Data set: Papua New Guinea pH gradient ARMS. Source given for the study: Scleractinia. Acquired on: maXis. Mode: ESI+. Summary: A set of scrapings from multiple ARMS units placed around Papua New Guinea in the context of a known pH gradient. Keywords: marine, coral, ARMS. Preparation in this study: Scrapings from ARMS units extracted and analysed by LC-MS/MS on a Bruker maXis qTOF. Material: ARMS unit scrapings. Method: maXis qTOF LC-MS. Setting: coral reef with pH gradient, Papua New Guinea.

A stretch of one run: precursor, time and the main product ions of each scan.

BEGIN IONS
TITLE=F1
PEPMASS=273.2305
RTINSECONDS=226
230.188 100
273.230 50
137.107 27
136.113 27
175.135 26
119.082 24
146.099 20
144.093 20
105.073 19
181.015 18
107.087 17
158.101 17
265.950 17
134.103 17
218.184 17
216.925 17
130.073 16
114.915 16
123.118 16
231.199 16
125.087 16
127.071 16
END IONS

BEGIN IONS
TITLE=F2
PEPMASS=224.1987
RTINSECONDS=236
224.200 100
219.055 13
101.950 13
127.118 13
208.212 12
94.069 11
136.936 11
149.019 11
91.054 11
105.035 11
216.199 11
222.190 11
138.126 10
201.038 10
153.015 10
97.973 10
117.984 10
178.922 9
166.164 9
216.969 9
172.945 9
168.037 9
END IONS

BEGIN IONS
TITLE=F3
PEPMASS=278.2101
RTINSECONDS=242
142.086 100
278.208 41
107.083 36
124.076 29
131.082 27
158.104 25
114.090 24
173.130 18
260.197 18
133.066 16
173.163 16
134.890 14
171.113 14
197.974 14
127.031 14
147.111 14
189.162 14
250.089 13
103.058 13
151.067 13
204.146 13
261.199 13
END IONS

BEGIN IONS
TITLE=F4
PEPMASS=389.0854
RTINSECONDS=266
223.989 100
221.990 73
121.063 46
143.071 32
224.989 21
263.128 19
150.089 14
160.984 12
333.068 12
161.098 11
175.114 11
161.058 11
187.024 11
222.992 10
254.905 10
261.113 10
91.055 10
233.057 10
181.031 10
317.250 10
162.089 10
185.107 10
END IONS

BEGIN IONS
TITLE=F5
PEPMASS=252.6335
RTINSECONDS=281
129.071 100
105.073 87
113.987 82
145.100 63
170.960 57
239.026 54
165.071 53
195.115 52
224.133 52
110.975 52
194.992 52
168.022 51
197.088 50
201.948 49
93.066 49
178.087 49
192.104 49
163.037 48
244.134 48
107.085 47
233.142 46
END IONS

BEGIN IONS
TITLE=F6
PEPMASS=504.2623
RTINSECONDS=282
504.264 100
486.248 11
367.158 6
488.294 6
314.972 5
453.245 5
468.239 5
347.162 5
184.067 5
420.228 5
191.093 5
430.200 5
427.205 4
199.071 4
469.748 4
271.965 4
470.304 4
486.293 4
362.172 4
380.134 4
487.169 4
351.145 4
END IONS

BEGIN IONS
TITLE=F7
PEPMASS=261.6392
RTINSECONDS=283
197.110 100
222.131 71
107.087 68
147.116 61
240.153 58
259.187 55
244.136 54
120.081 53
128.990 53
157.099 52
108.994 51
158.926 49
163.105 49
231.026 49
171.012 48
184.129 48
179.967 45
187.090 44
230.887 43
135.000 41
241.030 40
198.922 39
END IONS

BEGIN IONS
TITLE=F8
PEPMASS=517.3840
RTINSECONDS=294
517.386 100
107.964 26
515.365 22
323.148 16
280.992 15
360.205 14
170.060 14
359.842 13
194.931 13
249.064 12
427.829 12
263.162 12
295.154 12
457.368 12
265.200 11
403.739 11
192.071 11
194.045 11
416.186 11
508.530 11
260.201 11
318.162 10
END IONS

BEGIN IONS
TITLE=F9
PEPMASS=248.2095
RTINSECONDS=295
206.189 100
133.101 34
207.192 30
150.125 23
164.141 17
105.070 17
248.211 12
134.095 11
108.084 9
189.162 9
114.917 9
145.102 8
148.113 8
147.114 8
136.109 8
210.923 8
130.998 7
132.930 7
190.167 7
107.088 7
188.169 7
149.131 7
END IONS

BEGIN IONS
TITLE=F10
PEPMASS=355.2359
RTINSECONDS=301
355.239 100
241.131 22
337.230 18
338.226 16
158.971 14
208.086 14
255.106 13
239.131 13
327.060 12
233.085 11
328.241 11
267.152 11
283.115 11
285.161 11
304.896 10
310.201 10
232.930 10
133.058 10
136.992 10
228.132 10
204.099 10
253.133 10
END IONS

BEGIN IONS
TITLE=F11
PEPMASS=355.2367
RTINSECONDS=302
355.234 100
233.091 32
288.857 23
273.109 19
190.014 19
188.913 18
353.220 17
158.964 16
303.140 16
233.042 15
353.157 14
215.080 14
111.076 14
241.141 14
338.195 14
242.162 12
261.065 12
294.922 12
302.974 12
337.226 12
337.892 12
123.010 11
END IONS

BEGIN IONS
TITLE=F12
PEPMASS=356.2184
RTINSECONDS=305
203.095 100
204.098 18
176.106 17
270.151 17
175.091 15
205.890 15
163.032 14
325.084 14
234.814 11
160.075 11
119.089 11
306.877 11
237.104 10
190.088 10
198.120 10
100.112 9
215.065 9
330.897 9
252.943 9
211.091 9
185.078 9
350.855 8
END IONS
